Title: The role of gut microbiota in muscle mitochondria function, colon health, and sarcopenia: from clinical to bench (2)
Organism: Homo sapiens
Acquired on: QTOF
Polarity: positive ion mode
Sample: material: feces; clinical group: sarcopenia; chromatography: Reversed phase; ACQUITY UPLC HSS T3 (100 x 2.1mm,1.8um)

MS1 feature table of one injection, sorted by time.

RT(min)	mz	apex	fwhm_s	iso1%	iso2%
3.08	236.164	6.4e2	5	-	-
3.08	296.185	4.8e2	5	-	-
3.08	214.087	4.8e2	3	-	-
3.08	297.132	3.0e2	6	-	-
3.09	275.139	1.2e3	3	-	-
3.09	53.019	3.1e2	12	-	-
3.09	168.033	3.1e2	3	-	-
3.09	127.006	1.0e3	3	-	-
3.09	355.185	5.8e2	3	-	-
3.09	144.081	5.1e2	3	-	-
3.09	127.075	4.8e2	16	-	-
3.09	312.144	4.6e2	3	-	-
3.10	279.169	8.7e2	4	-	-
3.10	439.101	5.2e2	2	-	-
3.10	226.108	4.8e2	3	-	-
3.10	203.154	4.1e2	3	-	-
3.10	295.116	3.4e2	7	-	-
3.10	196.097	3.1e2	4	-	-
3.10	120.080	3.1e2	3	-	-
3.10	126.021	2.9e2	5	-	-
3.11	423.125	1.2e3	3	-	-
3.11	258.133	9.4e2	3	-	-
3.11	435.212	9.0e2	4	-	-
3.11	418.170	7.3e2	3	-	-
3.11	506.164	5.0e2	4	-	-
3.11	283.113	3.9e2	7	-	-
3.11	252.087	3.6e2	2	-	-
3.11	113.963	3.3e2	11	-	-
3.11	169.122	2.9e2	7	-	-
3.12	270.112	1.2e3	4	-	-
3.12	130.065	1.1e3	4	-	-
3.12	153.055	5.9e2	4	-	-
3.12	271.115	4.1e2	11	-	-
3.12	68.994	3.8e2	4	-	-
3.13	265.105	9.7e2	21	-	-
3.13	207.101	8.9e2	15	-	-
3.13	267.084	7.8e2	3	-	-
3.13	144.102	4.6e2	2	-	-
3.14	183.094	1.3e3	11	19	-
3.14	229.069	8.5e2	3	-	-
